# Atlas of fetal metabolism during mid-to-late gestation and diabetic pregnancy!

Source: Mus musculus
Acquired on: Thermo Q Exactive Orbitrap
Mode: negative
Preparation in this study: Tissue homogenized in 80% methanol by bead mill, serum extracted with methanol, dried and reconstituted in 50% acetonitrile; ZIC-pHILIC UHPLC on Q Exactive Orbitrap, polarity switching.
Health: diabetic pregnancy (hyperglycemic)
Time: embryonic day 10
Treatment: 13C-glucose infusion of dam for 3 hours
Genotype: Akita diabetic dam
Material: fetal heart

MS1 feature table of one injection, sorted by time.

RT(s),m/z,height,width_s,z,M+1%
785,184.9945,1.1e4,42,-,-
789,196.9752,2.4e5,18,-,-
789,320.8953,6.0e4,222,-,-
789,316.9110,2.3e4,142,-,-
789,171.9697,1.9e4,14,-,-
789,319.8986,1.8e4,163,-,-
789,276.9437,1.5e4,197,-,-
789,279.9062,1.3e4,112,-,-
789,332.8883,1.2e4,160,-,-
789,323.9132,1.1e4,82,-,-
789,432.8479,1.0e4,80,-,-
792,182.9875,9.4e4,50,-,-
792,112.9360,6.8e4,21,-,-
792,275.9349,4.0e4,167,-,-
792,317.8735,2.7e4,25,-,-
792,278.9275,2.5e4,156,-,-
792,337.8977,1.6e4,209,-,-
792,123.9452,1.3e4,84,-,-
792,376.8778,1.1e4,90,-,-
796,260.9286,4.6e4,160,-,-
796,209.0084,2.9e4,21,-,-
796,354.8695,1.7e4,121,-,-
796,412.9857,9.8e3,167,-,-
799,182.8968,6.3e4,21,-,-
799,358.8800,2.9e4,87,1,33
799,299.9128,2.6e4,198,-,-
799,510.8749,1.1e4,115,-,-
803,335.9017,1.8e4,188,-,-
806,182.9305,4.4e4,28,-,-
806,297.9166,3.8e4,177,-,-
806,300.9100,1.7e4,153,-,-
810,257.9243,4.3e4,170,-,-
810,159.9719,1.5e4,121,-,-
810,420.8542,1.0e4,67,-,-
814,182.9961,3.5e4,39,-,-
814,184.9898,2.6e4,32,-,-
814,432.8979,1.4e4,133,-,-
814,253.0860,1.1e4,142,-,-
817,90.9700,2.6e5,349,-,-
817,220.9480,1.3e4,187,-,-
